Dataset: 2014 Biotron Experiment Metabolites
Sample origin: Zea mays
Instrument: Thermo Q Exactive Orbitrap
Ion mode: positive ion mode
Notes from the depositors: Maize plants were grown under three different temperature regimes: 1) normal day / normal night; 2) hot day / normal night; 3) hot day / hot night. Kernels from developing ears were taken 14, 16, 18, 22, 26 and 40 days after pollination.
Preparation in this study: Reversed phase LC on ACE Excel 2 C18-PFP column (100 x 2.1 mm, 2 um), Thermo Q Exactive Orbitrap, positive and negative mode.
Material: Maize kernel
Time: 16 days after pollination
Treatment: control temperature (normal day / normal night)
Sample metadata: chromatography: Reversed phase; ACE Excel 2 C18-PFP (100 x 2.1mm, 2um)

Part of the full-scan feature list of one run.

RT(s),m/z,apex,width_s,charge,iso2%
18,148.0188,1.5e5,31,-,-
18,128.0457,1.4e5,3,-,-
18,171.1382,1.1e5,31,-,-
19,117.0551,2.4e5,35,-,-
19,204.9669,1.5e5,35,-,-
19,96.0450,1.2e5,5,-,-
19,97.0291,4.8e5,29,-,-
19,138.0553,9.0e4,7,-,-
20,127.0394,4.5e5,36,-,-
20,115.0395,1.9e5,36,-,-
20,125.0238,8.8e4,29,-,-
20,129.0549,3.2e5,30,-,-
21,81.5212,3.5e5,2,-,-
22,120.0239,2.4e5,2,-,-
22,170.9580,1.7e5,29,-,-
22,128.0458,1.5e5,18,-,-
23,81.5213,3.1e5,1,-,-
25,112.0511,1.6e5,18,-,-
25,81.5213,3.3e5,2,-,-
26,81.5213,2.8e5,2,-,-
26,96.0451,1.0e5,6,-,-
27,120.0240,2.6e5,5,-,-
29,120.0240,2.5e5,6,-,-
29,167.9773,2.7e5,31,-,-
29,156.0424,2.0e5,29,-,-
29,119.0900,9.7e4,32,-,-
30,81.5212,2.9e5,4,-,-
30,102.0213,9.9e4,26,-,-
30,88.5256,1.3e5,24,-,-
32,93.0160,1.1e5,24,-,-
33,122.0198,6.6e5,29,-,-
33,96.0450,8.8e4,2,-,-
34,200.9473,1.1e5,19,-,-
34,83.0224,1.0e5,21,-,-
35,150.0143,7.0e5,29,-,-
35,120.0241,2.5e5,8,-,-
35,100.9996,2.3e5,20,-,-
35,256.9083,1.0e5,21,-,-
35,172.9524,1.0e5,18,-,-
35,232.9283,9.0e4,26,-,-
35,126.9985,5.0e5,19,-,-
35,141.9780,2.7e5,29,-,-
35,125.0031,1.6e5,24,-,-
35,176.9806,1.5e5,19,-,-
35,187.9642,9.0e4,23,-,-
36,99.0040,4.3e5,17,-,-
36,144.9613,4.0e5,18,-,-
36,164.9482,2.9e5,20,-,-
36,114.9716,1.7e5,22,-,-
36,157.9742,1.6e5,32,-,-
36,181.9510,1.4e5,16,-,-
36,114.0918,5.1e5,36,-,-
36,98.9849,4.4e5,23,-,-
36,161.9697,3.1e5,30,-,-
36,140.9823,1.5e5,32,-,-
36,79.5204,1.2e5,26,-,-
36,146.9376,1.1e5,22,-,-
36,117.9665,1.1e5,18,-,-
36,168.0247,1.1e5,27,-,-
36,194.9438,1.1e5,17,-,-
36,153.9562,4.5e5,22,-,-
36,208.0870,1.5e5,2,-,-
37,136.9535,1.4e6,24,-,-
37,118.9432,1.0e6,24,-,-
37,135.9458,5.7e5,24,-,-
37,82.0271,2.9e5,30,-,-
37,163.9405,2.7e5,22,-,-
37,125.9615,1.9e5,23,-,-
37,138.9863,1.8e5,30,-,-
37,163.9650,1.5e5,29,-,-
37,115.9705,1.3e5,18,-,-
37,107.9511,1.2e5,24,-,-
37,116.9667,1.4e6,22,-,-
37,210.0855,9.4e4,2,-,-
37,204.9573,1.3e5,2,-,-
37,134.9582,9.1e4,18,-,-
38,160.1810,4.5e5,5,-,-
38,202.9806,3.5e5,4,-,-
38,225.9962,1.8e5,4,-,-
38,179.9908,1.6e5,4,-,-
38,156.9749,1.6e5,4,-,-
38,134.9872,1.4e5,22,-,-
38,174.9853,1.2e5,5,-,-
38,138.0553,9.6e4,12,-,-
38,147.1626,7.5e5,3,1,-
38,235.9521,1.9e5,4,-,-
38,73.5871,1.7e5,4,-,-
38,157.0863,1.5e5,8,-,-
38,157.0499,1.5e5,28,-,-
38,214.9321,1.5e5,4,-,-
38,145.6079,1.4e5,3,-,-
38,145.0498,1.1e5,31,-,-
38,172.1811,1.1e5,2,-,-
38,112.1126,8.1e5,4,1,-
38,240.9309,3.4e5,4,-,-
38,207.9859,3.0e5,4,-,-
38,154.9803,2.0e5,5,-,-
38,103.0395,1.5e5,29,-,-
38,155.0041,1.4e5,3,-,-
38,119.0100,1.3e5,16,-,-
38,84.0121,1.1e5,3,-,-
38,97.0083,1.1e5,18,-,-
38,181.9886,1.1e5,4,-,-
38,204.9284,8.7e4,3,-,-
39,308.2185,1.6e6,3,1,-
39,184.9698,6.0e5,4,-,-
39,113.0239,3.5e5,29,-,-
39,212.9362,2.5e5,4,-,-
39,237.9480,1.7e5,4,-,-
39,244.9471,1.4e5,3,-,-
39,172.0463,1.3e5,3,-,-
39,139.0393,1.3e5,34,-,-
39,165.5133,1.2e5,3,-,-
39,126.5283,1.2e5,3,-,-
39,131.0143,1.0e5,3,-,-
39,154.0052,3.7e5,4,-,-
39,73.5325,1.8e5,2,-,-
39,143.0360,1.7e5,3,-,-
39,293.9712,1.4e5,2,-,-
39,83.5367,8.6e5,3,-,-
39,83.0383,7.1e5,3,-,-
39,216.0008,6.1e5,3,1,34
39,170.0411,5.2e5,3,-,-
39,193.9851,3.8e5,3,-,-
39,249.9261,2.3e5,4,-,-
39,137.0300,2.2e5,3,-,-
39,263.9469,2.1e5,4,-,-
39,165.0358,1.9e5,3,-,-
39,192.0356,1.7e5,3,-,-
39,234.0114,1.3e5,3,-,-
39,171.0141,1.1e5,2,-,-
39,167.0223,1.0e5,2,-,-
39,189.0245,9.5e4,2,-,-
40,147.0142,1.4e6,3,1,21
40,157.0151,1.3e6,3,1,-
40,119.0195,9.3e5,3,1,16
40,170.0301,8.3e5,3,1,17
40,82.0146,7.3e5,3,-,-
40,287.9597,7.2e5,3,-,-
40,115.9890,6.8e5,3,-,-
40,150.0249,6.3e5,3,-,-
40,165.0248,6.3e5,3,-,-
40,197.0411,5.2e5,3,-,-
40,222.9790,5.0e5,3,-,-
40,188.0406,4.3e5,3,-,-
40,192.9774,3.9e5,3,-,-
40,283.0265,3.5e5,3,-,-
40,270.9550,3.4e5,3,-,-
40,165.0511,3.3e5,3,-,-
40,304.9687,2.6e5,3,-,-
40,252.1633,2.5e5,3,-,-
40,141.0514,2.5e5,3,-,-
40,130.9330,2.3e5,2,-,-
40,306.9652,2.3e5,3,-,-
40,188.0520,2.2e5,3,-,-
40,101.0091,2.2e5,3,-,-
40,192.0620,2.2e5,4,-,-
40,311.9710,2.1e5,3,-,-
40,354.9112,2.0e5,3,-,-
40,309.9747,1.8e5,3,-,-
40,90.1050,1.6e5,2,-,-
40,104.0200,1.4e5,3,-,-
40,268.9608,1.4e5,5,-,-
40,95.0446,1.4e5,3,-,-
40,160.0094,1.3e5,3,-,-
40,231.9708,1.3e5,3,-,-
40,158.0300,1.1e5,3,-,-
40,142.0353,1.5e6,3,-,-
40,286.9590,1.5e6,3,-,-
40,192.9846,1.5e6,3,-,-
40,170.0465,1.4e6,3,1,-
40,149.9531,1.3e6,3,-,-
40,118.0356,1.2e6,3,1,14
40,167.9635,1.0e6,4,-,-
40,144.9477,9.3e5,3,-,-
40,221.9816,9.0e5,3,1,-
40,265.0156,8.6e5,3,-,-
40,400.9389,6.0e5,3,-,-
40,160.0457,5.8e5,3,-,-
40,70.0133,5.2e5,34,-,-
40,281.9436,5.0e5,3,-,-
40,258.9281,4.4e5,3,-,-
40,268.9482,4.3e5,3,-,-
40,194.9820,4.2e5,3,-,-
40,173.0411,4.1e5,4,-,-
40,402.9364,3.8e5,3,-,-
40,401.9401,3.6e5,3,-,-
40,171.9592,3.4e5,4,-,-
40,283.9410,3.3e5,3,-,-
40,245.9951,3.3e5,3,-,-
40,263.9335,3.2e5,2,-,-
40,232.9229,3.1e5,4,-,-
40,332.9637,3.0e5,3,-,-
40,285.9393,3.0e5,2,-,-
40,140.9620,2.8e5,4,-,-
40,221.9310,2.7e5,3,-,-
40,260.9251,2.7e5,3,-,-
40,246.9785,2.6e5,2,-,-
40,314.9530,2.6e5,2,-,-
40,242.9146,2.2e5,3,-,-
